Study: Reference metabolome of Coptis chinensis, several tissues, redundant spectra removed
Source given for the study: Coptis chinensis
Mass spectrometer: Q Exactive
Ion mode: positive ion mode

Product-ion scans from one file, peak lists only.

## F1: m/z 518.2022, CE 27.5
99.044 22
149.060 61
177.054 47
188.071 330
189.079 98
190.086 26
206.084 96
206.118 999
247.076 45
275.071 79
307.095 20
320.090 23
323.079 40
326.065 23
338.103 25
338.139 128
341.090 203
356.072 24
356.112 233
356.148 482
356.186 527
518.199 559

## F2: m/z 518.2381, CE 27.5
188.071 114
189.078 58
206.118 999
307.083 61
322.107 148
338.138 87
356.148 181
356.186 504
518.235 576

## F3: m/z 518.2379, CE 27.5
149.060 26
188.070 74
189.079 28
206.118 999
307.085 37
320.091 76
322.107 162
338.138 44
356.147 108
356.186 518

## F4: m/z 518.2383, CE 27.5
206.118 430
323.079 29
326.066 213
341.089 920
356.113 999
356.181 218
518.240 269

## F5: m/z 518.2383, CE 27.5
206.118 430
323.079 29
326.066 213
341.089 920
356.113 999
356.181 218
518.240 269

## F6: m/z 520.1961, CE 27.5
292.097 21
320.092 999
336.122 30
520.196 380

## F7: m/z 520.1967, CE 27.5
292.096 34
320.092 999
520.197 384

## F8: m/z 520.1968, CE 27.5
292.097 27
320.092 999
336.123 26
520.197 383

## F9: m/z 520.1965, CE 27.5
292.095 34
320.092 999
321.100 23
336.122 81
520.195 412

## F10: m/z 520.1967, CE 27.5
292.096 34
320.092 999
520.197 384

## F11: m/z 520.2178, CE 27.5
58.066 579
69.034 28
81.034 22
85.029 72
107.050 23
116.071 20
121.065 20
163.039 27
235.075 70
253.085 120
263.071 233
266.057 25
281.081 554
295.097 237
298.084 190
307.083 159
308.092 21
309.099 24
310.107 78
311.093 25
313.107 119
322.108 214
340.119 431
340.155 56
358.128 203
358.165 46
502.172 22
520.223 999

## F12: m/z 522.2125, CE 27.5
70.076 41
234.744 43
263.819 46
296.848 47
320.091 88
334.108 54
338.136 81
344.091 60
347.117 64
358.113 56
368.347 56
376.082 80
391.104 999
392.113 72
404.113 254
430.204 73
476.208 248
504.202 735
506.375 50
522.208 955

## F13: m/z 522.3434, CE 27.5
190.123 11
321.098 10
322.104 9
336.122 27
337.128 24
338.128 30
368.258 18
386.270 20
448.305 60
490.289 5
504.327 5
522.342 999

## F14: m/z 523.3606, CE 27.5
67.055 21
72.049 14
81.071 21
95.086 24
117.917 17
523.361 999

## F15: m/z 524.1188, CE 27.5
292.096 39
320.092 999
524.118 82

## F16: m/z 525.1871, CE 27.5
58.066 999
99.045 26
295.062 22
372.144 339
525.187 278

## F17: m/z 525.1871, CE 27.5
58.066 999
99.045 26
295.062 22
372.144 339
525.187 278

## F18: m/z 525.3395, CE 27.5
66.935 6
81.071 10
86.997 7
223.152 8
234.216 7
507.387 77
525.339 999

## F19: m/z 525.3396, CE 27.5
67.055 11
69.071 18
72.923 12
81.071 31
83.086 13
95.086 24
194.850 14
300.035 14
320.094 21
321.096 21
339.019 15
421.368 17
489.429 18
525.340 999

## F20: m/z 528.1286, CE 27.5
130.065 125
135.840 74
290.935 85
319.084 406
320.092 140
323.115 90
334.109 701
351.186 164
369.194 123
380.027 82
426.096 366
438.096 318
454.092 602
468.105 130
476.287 85
487.174 407
498.082 174
528.132 999

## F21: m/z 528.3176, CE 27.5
136.062 999
528.318 230

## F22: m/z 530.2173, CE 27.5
292.096 14
294.112 16
307.121 20
308.091 13
318.077 13
319.082 19
320.092 86
321.096 51
322.105 16
323.115 14
334.107 81
335.113 33
336.122 172
352.118 119
440.111 14
453.157 75
454.170 81
456.144 37
466.163 56
469.148 15
472.176 108
484.179 84
486.197 166
498.188 96
500.176 330
514.191 285
515.191 50
530.224 999

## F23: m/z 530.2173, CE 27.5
292.096 14
294.112 16
307.121 20
308.091 13
318.077 13
319.082 19
320.092 86
321.096 51
322.105 16
323.115 14
334.107 81
335.113 33
336.122 172
352.118 119
440.111 14
453.157 75
454.170 81
456.144 37
466.163 56
469.148 15
472.176 108
484.179 84
486.197 166
498.188 96
500.176 330
514.191 285
515.191 50
530.224 999

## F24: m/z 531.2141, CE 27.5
292.096 32
308.128 147
320.091 59
320.128 31
321.099 100
322.107 97
331.084 32
334.108 20
335.111 23
336.123 450
337.130 420
346.107 23
352.154 999
360.124 28

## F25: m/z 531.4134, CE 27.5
224.126 804
252.157 54
531.413 999

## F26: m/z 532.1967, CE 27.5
292.097 30
306.076 21
320.092 999
334.071 23
472.139 40
484.139 279
499.163 63
517.171 23

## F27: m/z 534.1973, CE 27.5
85.029 27
162.055 20
165.055 45
190.086 25
278.082 20
293.105 25
306.077 102
308.093 130
308.126 20
309.099 97
321.100 528
321.135 24
322.108 95
323.115 148
324.122 264
326.101 60
336.123 466
339.073 26
354.096 491
354.134 999
372.107 282
372.145 226
516.187 303
534.202 502

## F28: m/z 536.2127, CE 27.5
58.066 999
72.082 81
85.029 77
97.029 20
151.039 48
243.066 22
271.061 52
311.091 49
374.124 21
536.213 870

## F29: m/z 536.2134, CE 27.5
58.066 352
69.034 27
85.029 69
97.029 13
127.039 16
145.029 26
177.055 83
201.090 12
227.071 65
251.071 28
254.059 11
269.080 58
279.066 64
282.053 29
283.097 41
293.079 13
296.068 25
297.076 505
299.056 16
299.092 14
311.091 161
313.072 13
314.078 217
327.087 28
329.102 112
374.160 29
491.155 30
536.213 999

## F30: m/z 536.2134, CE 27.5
58.066 352
69.034 27
85.029 69
97.029 13
127.039 16
145.029 26
177.055 83
201.090 12
227.071 65
251.071 28
254.059 11
269.080 58
279.066 64
282.053 29
283.097 41
293.079 13
296.068 25
297.076 505
299.056 16
299.092 14
311.091 161
313.072 13
314.078 217
327.087 28
329.102 112
374.160 29
491.155 30
536.213 999
